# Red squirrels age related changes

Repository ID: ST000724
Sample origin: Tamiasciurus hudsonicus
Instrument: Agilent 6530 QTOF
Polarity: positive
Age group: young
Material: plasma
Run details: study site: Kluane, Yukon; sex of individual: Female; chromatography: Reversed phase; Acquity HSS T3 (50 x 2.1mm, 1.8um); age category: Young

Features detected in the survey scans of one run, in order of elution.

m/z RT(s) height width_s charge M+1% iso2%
450.161 80 5.6e3 6 1 24 -
119.048 80 5.2e3 6 - - -
472.143 80 3.9e3 5 1 25 -
248.147 80 3.8e3 5 - - -
258.115 80 2.8e3 6 - - -
147.042 81 6.6e3 4 - - -
147.075 81 6.3e3 14 - - -
130.084 81 2.7e3 6 - - -
125.987 81 7.0e3 21 - - -
101.024 81 3.9e3 14 - - -
188.127 81 3.7e3 17 - - -
182.985 82 2.8e3 28 - - -
233.009 82 3.7e3 6 - - -
158.001 83 2.9e3 10 - - -
267.059 83 8.6e3 5 - - -
245.076 83 7.4e3 5 - - -
298.084 85 1.2e4 7 1 15 -
149.019 87 2.5e3 10 - - -
127.037 88 8.6e3 10 - - -
189.009 88 2.8e3 12 - - -
408.149 88 5.0e3 20 - - -
351.096 88 2.9e3 10 - - -
144.101 89 7.1e3 8 - - -
69.070 89 6.9e3 11 - - -
124.029 90 2.8e3 10 - - -
432.236 91 3.5e3 10 1 26 -
247.051 91 3.4e3 11 - - -
307.045 92 1.2e4 15 1 14 -
575.127 92 4.7e3 25 - - -
176.065 93 5.3e3 11 - - -
439.180 95 3.2e3 5 - - -
499.165 96 5.1e3 14 - - -
340.197 96 1.4e4 6 1 17 4
561.156 97 5.3e3 25 - - -
176.070 97 3.1e3 4 - - -
278.124 98 2.9e3 5 - - -
194.117 101 2.9e3 52 - - -
185.042 101 2.6e3 5 - - -
105.528 103 4.4e3 6 - - -
150.051 103 3.1e3 4 2 17 -
232.070 103 3.1e3 4 - - -
215.030 103 3.0e3 6 - - -
130.069 103 5.7e3 7 - - -
231.002 104 2.7e3 6 - - -
126.040 104 2.6e3 6 - - -
186.111 108 3.7e3 12 - - -
189.008 108 3.0e3 9 - - -
445.183 108 1.6e4 14 1 27 -
160.077 108 6.8e3 8 1 20 -
499.165 108 5.3e3 8 1 21 -
268.104 109 1.6e4 10 - - -
177.102 109 4.9e3 8 - - -
221.092 109 5.5e3 9 - - -
203.080 109 3.6e3 2 - - -
154.065 110 7.0e3 7 - - -
293.243 110 5.4e3 9 1 25 -
136.041 110 4.9e3 10 - - -
443.128 111 9.3e3 13 1 25 -
422.102 112 2.6e3 5 2 53 -
152.057 112 1.7e4 6 - - -
294.155 112 5.2e3 12 - - -
552.181 112 3.9e3 4 1 29 -
422.108 112 2.6e3 6 2 53 -
330.148 113 4.6e3 13 1 18 -
353.040 113 3.4e3 7 - - -
211.087 114 3.3e3 12 - - -
162.059 115 1.6e4 8 1 11 -
162.107 115 3.8e3 11 - - -
158.003 116 4.6e3 48 - - -
173.021 117 5.2e3 5 - - -
151.041 117 2.9e3 8 - - -
147.074 120 3.3e3 20 - - -
203.056 121 3.6e3 30 - - -
212.091 123 7.5e3 6 1 16 -
142.965 124 3.2e3 47 - - -
182.985 124 4.9e3 48 - - -
110.009 125 2.6e3 47 - - -
144.065 126 7.8e3 12 - - -
166.049 126 2.7e3 12 - - -
147.075 126 2.9e3 19 - - -
258.120 127 3.0e3 6 - - -
227.053 127 2.8e3 5 - - -
139.038 127 5.5e3 9 - - -
99.044 128 2.6e3 5 - - -
147.071 128 3.1e3 9 - - -
252.124 129 2.9e3 7 - - -
136.075 134 6.5e3 8 - - -
163.087 134 4.2e3 9 - - -
231.074 134 4.5e3 9 - - -
94.066 135 5.9e3 10 1 13 -
289.090 135 4.3e3 14 - - -
101.060 137 4.5e3 9 - - -
141.053 137 2.6e3 8 - - -
322.122 138 9.7e3 7 1 21 7
151.096 139 5.0e3 10 - - -
153.045 141 3.0e3 4 - - -
84.960 142 6.0e3 47 - - -
97.969 143 3.1e3 47 - - -
125.986 144 1.5e4 47 - - -
272.135 145 4.3e3 8 - - -
126.974 145 3.2e3 39 1 16 -
247.128 146 4.3e3 6 - - -
374.096 150 3.4e3 9 1 26 -
118.054 151 5.1e3 8 - - -
247.093 152 6.4e3 5 - - -
131.016 154 1.7e4 8 1 13 -
103.023 154 7.2e3 8 1 11 -
210.016 154 3.2e3 8 - - -
534.167 154 2.6e3 6 1 36 -
146.083 154 1.2e4 8 - - -
100.081 154 2.8e3 7 - - -
298.080 155 3.7e3 5 1 21 -
239.048 156 5.7e3 8 1 17 -
141.019 156 8.4e3 6 - - -
97.967 161 2.8e3 4 - - -
223.085 161 2.8e3 3 - - -
118.086 162 5.7e3 59 - - -
132.102 162 5.5e3 27 - - -
203.077 164 3.8e3 8 - - -
202.144 165 7.0e3 8 - - -
230.096 165 3.7e3 9 - - -
142.965 166 3.5e3 59 - - -
298.116 166 2.5e3 5 - - -
126.975 170 3.7e3 62 - - -
366.125 170 4.4e3 7 1 21 -
127.051 170 3.1e3 7 - - -
137.048 170 2.9e3 14 - - -
172.977 172 8.9e3 61 - - -
242.070 173 3.5e3 10 - - -
135.012 173 3.4e3 10 - - -
311.125 173 3.3e3 5 1 17 -
225.043 174 6.5e3 10 - - -
135.014 174 3.6e3 6 - - -
207.032 174 3.4e3 6 - - -
158.003 175 4.9e3 28 - - -
207.088 179 8.6e3 11 - - -
141.053 179 4.0e3 8 - - -
185.077 180 5.9e3 7 - - -
127.075 180 3.1e3 9 - - -
140.070 182 3.3e3 10 - - -
158.081 183 1.6e4 5 - - -
202.144 185 1.4e4 7 1 15 -
168.100 186 4.1e3 6 - - -
382.180 188 5.2e3 6 1 24 -
171.063 191 3.2e3 6 - - -
158.078 191 2.8e3 7 - - -
158.020 191 6.4e3 3 - - -
97.970 191 3.3e3 60 - - -
178.091 192 4.8e3 5 - - -
182.985 193 5.1e3 61 - - -
200.072 193 7.5e3 6 - - -
158.081 195 2.7e3 7 - - -
144.102 199 1.3e4 7 - - -
461.210 203 6.8e3 3 1 24 -
216.067 203 7.4e3 6 1 16 9
129.537 203 4.3e3 9 - - -
261.102 210 4.5e3 6 - - -
157.083 212 1.3e4 6 - - -
61.008 215 5.5e3 5 - - -
129.055 217 1.3e4 8 - - -
101.060 219 4.9e3 8 - - -
196.097 219 1.7e4 7 - - -
217.105 219 1.2e4 9 - - -
195.123 219 3.5e3 9 - - -
147.061 220 1.0e4 7 - - -
111.044 220 9.3e3 8 1 9 -
413.178 220 1.6e4 6 1 24 4
133.079 220 5.0e3 7 - - -
131.064 220 3.8e3 8 - - -
170.057 220 3.7e3 6 - - -
399.214 220 3.2e3 4 - - -
159.091 221 1.7e4 7 - - -
146.061 221 1.5e4 7 - - -
132.082 221 1.2e4 3 - - -
144.079 221 7.1e3 7 - - -
179.070 221 5.5e3 7 - - -
160.092 221 2.9e3 7 - - -
197.117 221 2.6e3 4 - - -
161.086 222 7.7e3 7 - - -
130.064 222 6.7e3 8 - - -
143.070 222 5.2e3 8 - - -
431.169 222 4.9e3 8 1 27 84
145.078 222 3.6e3 6 - - -
243.053 222 4.3e3 9 - - -
312.131 225 4.6e3 6 1 18 -
304.176 230 4.2e3 9 1 16 -
139.073 231 1.6e4 5 1 9 -
197.128 232 2.6e3 5 - - -
59.050 234 3.7e3 6 - - -
132.102 234 3.0e3 96 - - -
153.053 235 4.2e3 6 - - -
205.047 235 3.8e3 7 - - -
131.524 235 3.5e3 5 - - -
126.976 237 3.2e3 9 - - -
136.062 238 2.9e3 6 - - -
118.086 238 5.0e3 99 - - -
272.136 242 3.1e3 6 - - -
180.063 242 7.6e3 6 - - -
158.081 242 7.5e3 6 - - -
83.050 242 4.4e3 6 - - -
